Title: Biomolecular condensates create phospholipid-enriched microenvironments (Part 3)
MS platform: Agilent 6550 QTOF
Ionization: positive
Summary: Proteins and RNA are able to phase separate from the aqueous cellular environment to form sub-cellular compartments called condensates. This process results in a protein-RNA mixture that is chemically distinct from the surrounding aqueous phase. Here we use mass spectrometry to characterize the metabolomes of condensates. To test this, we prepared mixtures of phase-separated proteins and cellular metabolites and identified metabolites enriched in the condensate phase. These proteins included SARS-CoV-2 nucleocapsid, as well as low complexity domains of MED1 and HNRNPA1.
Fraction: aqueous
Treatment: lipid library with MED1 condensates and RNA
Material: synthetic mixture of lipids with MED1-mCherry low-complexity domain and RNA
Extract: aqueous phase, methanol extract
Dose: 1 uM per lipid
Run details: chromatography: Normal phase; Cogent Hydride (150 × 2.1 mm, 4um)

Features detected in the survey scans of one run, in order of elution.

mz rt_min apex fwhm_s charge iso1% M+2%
285.132 18.54 2.5e3 5 - - -
171.102 18.54 2.4e3 18 - - -
301.142 18.55 3.6e4 127 - - -
199.172 18.55 6.1e3 98 - - -
249.145 18.55 5.6e3 87 - - -
413.336 18.55 3.1e3 48 - - -
245.079 18.55 3.1e3 69 - - -
292.192 18.55 2.7e3 25 - - -
328.253 18.55 2.6e3 22 - - -
208.134 18.55 2.6e3 17 - - -
298.205 18.55 2.5e3 23 - - -
102.091 18.55 2.4e3 15 - - -
328.286 18.55 1.9e3 14 - - -
155.073 18.55 1.9e3 9 - - -
715.489 18.57 9.5e3 127 - - -
339.038 18.57 3.7e3 91 - - -
253.107 18.57 3.6e3 55 - - -
129.065 18.57 3.1e3 36 - - -
201.112 18.57 2.9e3 50 - - -
155.107 18.57 2.7e3 34 - - -
275.198 18.57 2.4e3 20 - - -
401.263 18.57 2.0e3 6 - - -
335.180 18.58 1.1e4 73 - - -
318.177 18.58 4.8e3 55 - - -
357.203 18.58 3.9e3 80 - - -
204.121 18.58 3.6e3 12 - - -
323.256 18.58 3.1e3 92 - - -
181.085 18.58 2.9e3 37 - - -
382.243 18.58 2.6e3 23 - - -
319.261 18.58 2.4e3 20 - - -
300.221 18.58 2.4e3 31 - - -
379.177 18.58 2.0e3 9 - - -
554.992 18.58 2.0e3 13 - - -
369.168 18.60 8.5e3 65 - - -
292.160 18.60 5.0e3 74 - - -
305.246 18.60 4.0e3 23 - - -
267.230 18.60 2.8e3 88 - - -
361.161 18.60 2.5e3 68 - - -
429.329 18.60 2.1e3 6 - - -
382.884 18.60 2.0e3 17 - - -
238.143 18.62 4.5e3 85 - - -
194.118 18.62 4.3e3 66 - - -
278.146 18.62 4.1e3 90 - - -
349.271 18.62 3.8e3 91 - - -
287.198 18.62 3.8e3 92 - - -
321.204 18.62 3.6e3 86 - - -
923.013 18.62 3.3e3 96 - - -
401.214 18.62 3.0e3 17 - - -
271.201 18.62 2.9e3 16 - - -
306.176 18.62 2.4e3 10 - - -
317.172 18.63 2.3e4 86 - - -
419.241 18.63 6.2e3 98 1 34 -
219.103 18.63 3.8e3 38 - - -
193.122 18.63 3.6e3 61 - - -
289.106 18.63 3.5e3 92 - - -
211.170 18.63 3.0e3 23 - - -
243.195 18.63 2.8e3 28 - - -
421.333 18.63 2.8e3 29 - - -
292.277 18.63 2.3e3 21 - - -
227.091 18.63 2.1e3 9 - - -
387.251 18.63 2.1e3 7 - - -
336.078 18.63 2.1e3 13 - - -
137.096 18.63 2.0e3 8 - - -
376.211 18.65 5.5e3 52 - - -
301.213 18.65 4.8e3 30 - - -
716.493 18.65 4.8e3 100 - - -
289.244 18.65 4.3e3 9 - - -
399.319 18.65 3.1e3 29 - - -
345.237 18.65 2.9e3 57 - - -
199.134 18.65 2.7e3 30 - - -
250.224 18.65 2.5e3 12 - - -
280.265 18.65 2.2e3 7 - - -
427.353 18.65 2.1e3 11 - - -
106.086 18.67 1.6e4 29 - - -
291.193 18.67 8.0e3 130 - - -
357.128 18.67 5.8e3 110 - - -
265.106 18.67 5.4e3 72 - - -
229.180 18.67 4.3e3 96 - - -
95.085 18.67 4.1e3 55 - - -
385.303 18.67 4.1e3 88 - - -
353.304 18.67 2.0e3 7 - - -
297.240 18.68 1.1e4 122 - - -
251.126 18.68 5.2e3 107 - - -
323.218 18.68 3.8e3 98 - - -
308.279 18.68 3.5e3 96 - - -
344.221 18.68 3.3e3 15 - - -
280.205 18.68 3.0e3 32 - - -
111.054 18.68 2.9e3 10 - - -
309.280 18.68 2.8e3 37 - - -
363.287 18.68 2.5e3 83 - - -
182.080 18.68 2.2e3 9 - - -
308.300 18.68 2.2e3 14 - - -
281.209 18.70 4.4e3 64 - - -
273.179 18.70 3.9e3 99 - - -
111.090 18.70 3.1e3 25 - - -
415.243 18.70 3.0e3 29 - - -
181.122 18.70 2.8e3 36 - - -
270.173 18.70 2.5e3 27 - - -
342.198 18.70 2.5e3 12 - - -
241.144 18.70 2.3e3 9 - - -
